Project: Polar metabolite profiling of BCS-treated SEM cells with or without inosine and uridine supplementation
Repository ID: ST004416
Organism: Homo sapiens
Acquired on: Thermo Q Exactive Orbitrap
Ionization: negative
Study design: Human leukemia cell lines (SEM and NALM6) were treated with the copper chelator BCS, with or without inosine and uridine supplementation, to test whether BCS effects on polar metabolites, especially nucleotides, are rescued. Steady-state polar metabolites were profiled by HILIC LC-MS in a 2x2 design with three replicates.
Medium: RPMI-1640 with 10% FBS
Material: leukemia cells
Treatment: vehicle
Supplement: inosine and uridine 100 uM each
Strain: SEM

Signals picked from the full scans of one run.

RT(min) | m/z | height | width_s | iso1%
7.64 | 183.007 | 3.9e5 | 25 | -
7.64 | 246.057 | 3.1e5 | 23 | -
7.64 | 382.965 | 3.1e5 | 23 | -
7.64 | 185.010 | 2.8e5 | 6 | -
7.64 | 201.018 | 2.7e5 | 26 | -
7.64 | 384.067 | 2.7e5 | 23 | -
7.64 | 246.020 | 2.6e5 | 11 | -
7.64 | 152.997 | 2.4e5 | 17 | -
7.64 | 356.055 | 2.3e5 | 21 | -
7.64 | 131.025 | 2.2e5 | 30 | -
7.64 | 173.046 | 2.2e5 | 24 | -
7.64 | 364.068 | 2.1e5 | 18 | -
7.66 | 321.046 | 1.5e6 | 22 | -
7.66 | 145.061 | 1.3e6 | 15 | -
7.66 | 216.994 | 1.1e6 | 20 | -
7.66 | 235.046 | 1.0e6 | 31 | -
7.66 | 219.051 | 9.1e5 | 37 | -
7.66 | 196.986 | 7.8e5 | 16 | -
7.66 | 380.064 | 5.8e5 | 9 | -
7.66 | 94.925 | 4.9e5 | 11 | -
7.66 | 124.989 | 4.6e5 | 17 | -
7.66 | 237.062 | 4.5e5 | 8 | -
7.66 | 217.030 | 4.5e5 | 20 | -
7.66 | 217.036 | 4.1e5 | 16 | -
7.66 | 362.993 | 3.8e5 | 32 | -
7.66 | 269.014 | 3.7e5 | 11 | -
7.66 | 198.984 | 3.0e5 | 10 | -
7.66 | 178.976 | 2.4e5 | 15 | -
7.66 | 253.057 | 2.1e5 | 11 | -
7.68 | 278.998 | 1.2e6 | 11 | -
7.68 | 175.086 | 1.2e6 | 11 | -
7.68 | 357.067 | 1.0e6 | 10 | -
7.68 | 366.970 | 9.1e5 | 156 | -
7.68 | 201.052 | 8.2e5 | 16 | -
7.68 | 369.084 | 8.2e5 | 14 | -
7.68 | 228.010 | 5.4e5 | 14 | -
7.68 | 123.063 | 4.0e5 | 13 | -
7.68 | 73.029 | 3.3e5 | 16 | -
7.68 | 329.073 | 2.4e5 | 6 | -
7.68 | 279.072 | 2.4e5 | 36 | -
7.68 | 371.083 | 2.4e5 | 11 | -
7.70 | 193.025 | 5.5e5 | 36 | -
7.70 | 263.041 | 4.2e5 | 25 | -
7.70 | 578.949 | 2.7e5 | 18 | -
7.70 | 193.036 | 2.7e5 | 26 | -
7.70 | 159.031 | 2.4e5 | 9 | -
7.70 | 335.026 | 2.0e5 | 22 | -
7.72 | 244.023 | 6.6e5 | 20 | -
7.72 | 125.026 | 5.0e5 | 21 | -
7.72 | 278.002 | 3.5e5 | 14 | -
7.72 | 469.100 | 2.4e5 | 16 | -
7.72 | 207.052 | 2.3e5 | 23 | -
7.72 | 179.020 | 1.8e5 | 16 | -
7.74 | 382.067 | 4.0e5 | 17 | -
7.74 | 134.896 | 3.1e5 | 28 | -
7.74 | 497.095 | 2.7e5 | 8 | -
7.74 | 379.088 | 1.7e5 | 17 | -
7.74 | 367.973 | 1.6e5 | 21 | -
7.74 | 435.094 | 1.6e5 | 23 | -
7.76 | 383.064 | 1.5e6 | 21 | -
7.76 | 348.062 | 1.2e6 | 24 | -
7.76 | 310.067 | 5.5e5 | 15 | -
7.76 | 322.980 | 2.4e5 | 26 | -
7.76 | 230.998 | 1.7e5 | 11 | -
7.76 | 153.032 | 1.6e5 | 16 | -
7.76 | 320.062 | 1.2e5 | 14 | -
7.78 | 112.989 | 1.1e6 | 33 | -
7.78 | 382.080 | 2.4e5 | 22 | -
7.78 | 451.090 | 2.2e5 | 21 | -
7.78 | 477.069 | 2.1e5 | 17 | -
7.78 | 366.996 | 1.5e5 | 16 | -
7.79 | 195.812 | 1.7e6 | 5 | -
7.79 | 71.014 | 1.5e6 | 12 | -
7.79 | 160.843 | 1.2e6 | 5 | -
7.79 | 199.806 | 1.2e6 | 5 | -
7.79 | 162.840 | 1.1e6 | 5 | -
7.79 | 397.964 | 1.1e6 | 5 | -
7.79 | 307.989 | 9.2e5 | 5 | -
7.79 | 308.981 | 6.6e5 | 5 | -
7.79 | 318.052 | 5.5e5 | 36 | -
7.79 | 134.866 | 5.3e5 | 35 | -
7.79 | 276.987 | 5.2e5 | 5 | -
7.79 | 260.993 | 4.7e5 | 6 | -
7.79 | 346.056 | 4.6e5 | 20 | -
7.79 | 563.949 | 4.4e5 | 18 | -
7.79 | 586.992 | 3.8e5 | 20 | -
7.79 | 155.994 | 3.4e5 | 7 | -
7.79 | 110.992 | 3.3e5 | 12 | -
7.79 | 274.057 | 3.0e5 | 22 | -
7.79 | 362.053 | 3.0e5 | 9 | -
7.79 | 201.803 | 2.9e5 | 3 | -
7.79 | 223.000 | 2.5e5 | 17 | -
7.79 | 367.070 | 2.3e5 | 21 | -
7.79 | 333.027 | 2.1e5 | 14 | -
7.79 | 163.062 | 1.9e5 | 10 | -
7.79 | 291.969 | 1.6e5 | 12 | -
7.79 | 229.036 | 1.5e5 | 13 | -
7.79 | 409.063 | 1.4e5 | 15 | -
7.81 | 381.084 | 3.4e5 | 22 | -
7.81 | 254.951 | 2.4e5 | 15 | -
7.81 | 138.016 | 2.4e5 | 10 | -
7.81 | 272.944 | 1.8e5 | 10 | -
7.81 | 122.992 | 1.4e5 | 17 | -
7.83 | 255.992 | 1.1e6 | 13 | 12
7.83 | 272.089 | 4.4e5 | 28 | -
7.83 | 331.048 | 4.2e5 | 17 | -
7.83 | 100.040 | 2.5e5 | 15 | -
7.83 | 409.079 | 2.3e5 | 15 | -
7.83 | 333.068 | 2.3e5 | 12 | -
7.83 | 127.041 | 1.5e5 | 12 | -
7.83 | 421.079 | 1.2e5 | 12 | -
7.83 | 193.008 | 1.2e5 | 12 | -
7.83 | 336.327 | 1.2e5 | 9 | -
7.83 | 393.037 | 1.0e5 | 6 | -
7.85 | 439.090 | 5.2e5 | 15 | -
7.85 | 402.013 | 4.7e5 | 13 | -
7.85 | 432.024 | 4.2e5 | 16 | -
7.85 | 465.069 | 2.7e5 | 17 | -
7.85 | 256.949 | 2.2e5 | 12 | -
7.85 | 448.019 | 1.6e5 | 12 | -
7.85 | 505.064 | 1.4e5 | 10 | -
7.85 | 483.080 | 1.4e5 | 6 | -
7.85 | 222.765 | 1.0e5 | 7 | -
7.85 | 236.049 | 6.8e4 | 5 | -
7.87 | 461.074 | 7.7e5 | 23 | -
7.87 | 383.985 | 5.4e5 | 12 | -
7.87 | 419.064 | 4.0e5 | 13 | -
7.87 | 212.003 | 3.4e5 | 13 | -
7.87 | 437.074 | 2.2e5 | 18 | -
7.87 | 700.079 | 2.1e5 | 13 | -
7.87 | 326.187 | 1.4e5 | 15 | -
7.87 | 248.973 | 1.4e5 | 8 | -
7.87 | 361.040 | 1.3e5 | 8 | -
7.89 | 334.076 | 9.1e5 | 49 | 18
7.89 | 283.264 | 4.1e5 | 15 | -
7.89 | 320.051 | 2.8e5 | 37 | -
7.89 | 576.031 | 2.6e5 | 16 | -
7.89 | 270.945 | 1.8e5 | 6 | -
7.89 | 128.984 | 1.2e5 | 10 | -
7.89 | 253.057 | 9.4e4 | 8 | -
7.89 | 84.009 | 9.4e4 | 6 | -
7.91 | 168.044 | 4.1e5 | 18 | -
7.91 | 495.079 | 3.1e5 | 28 | -
7.91 | 166.055 | 3.0e5 | 12 | -
7.91 | 264.072 | 1.9e5 | 13 | -
7.91 | 96.977 | 1.2e5 | 12 | -
7.91 | 167.990 | 1.1e5 | 10 | -
7.91 | 262.057 | 1.0e5 | 7 | -
7.93 | 662.103 | 1.3e6 | 13 | 28
7.93 | 540.053 | 9.8e5 | 14 | -
7.93 | 698.082 | 4.1e5 | 16 | 28
7.93 | 76.970 | 2.0e5 | 20 | -
7.93 | 462.078 | 1.9e5 | 10 | -
7.93 | 453.088 | 1.7e5 | 15 | -
7.93 | 136.042 | 1.4e5 | 13 | -
7.93 | 377.053 | 1.4e5 | 17 | -
7.93 | 378.074 | 1.2e5 | 7 | -
7.93 | 128.000 | 8.3e4 | 5 | -
7.95 | 151.005 | 1.0e6 | 12 | -
7.95 | 445.043 | 3.2e5 | 9 | -
7.95 | 167.000 | 3.0e5 | 9 | -
7.95 | 123.010 | 2.6e5 | 15 | -
7.95 | 305.032 | 1.7e5 | 12 | -
7.95 | 145.052 | 1.4e5 | 10 | -
7.95 | 91.022 | 1.1e5 | 7 | -
7.97 | 127.053 | 1.0e6 | 7 | -
7.97 | 255.233 | 8.9e5 | 24 | 20
7.97 | 227.202 | 1.4e5 | 8 | -
7.99 | 346.046 | 8.2e5 | 13 | -
7.99 | 203.021 | 7.0e5 | 10 | -
7.99 | 232.984 | 5.8e5 | 10 | -
7.99 | 350.062 | 4.8e5 | 25 | -
7.99 | 407.063 | 4.7e5 | 23 | -
7.99 | 389.053 | 2.4e5 | 9 | -
7.99 | 411.078 | 2.4e5 | 21 | -
7.99 | 460.078 | 2.3e5 | 13 | -
8.01 | 449.074 | 9.8e5 | 15 | -
8.01 | 165.020 | 5.3e5 | 6 | -
8.01 | 349.042 | 3.9e5 | 14 | -
8.01 | 210.034 | 3.2e5 | 12 | -
8.01 | 197.008 | 3.1e5 | 6 | -
8.03 | 429.048 | 1.2e6 | 10 | -
8.03 | 838.139 | 1.2e6 | 14 | -
8.03 | 201.022 | 1.0e6 | 29 | -
8.03 | 365.036 | 9.8e5 | 14 | -
8.03 | 408.059 | 9.2e5 | 25 | -
8.03 | 409.099 | 7.2e5 | 37 | -
8.03 | 372.031 | 3.8e5 | 3 | -
8.03 | 374.053 | 3.4e5 | 5 | -
8.04 | 335.062 | 8.9e5 | 15 | -
8.04 | 479.085 | 5.7e5 | 8 | -
8.06 | 607.938 | 1.6e6 | 9 | -
8.06 | 570.998 | 1.4e6 | 33 | -
8.06 | 369.056 | 9.1e5 | 10 | -
8.06 | 392.052 | 8.0e5 | 10 | -
8.06 | 535.074 | 7.6e5 | 11 | -
8.06 | 515.231 | 6.7e5 | 7 | -
8.06 | 386.065 | 6.4e5 | 7 | -
8.06 | 148.034 | 5.7e5 | 33 | -
8.08 | 363.057 | 1.4e6 | 14 | -
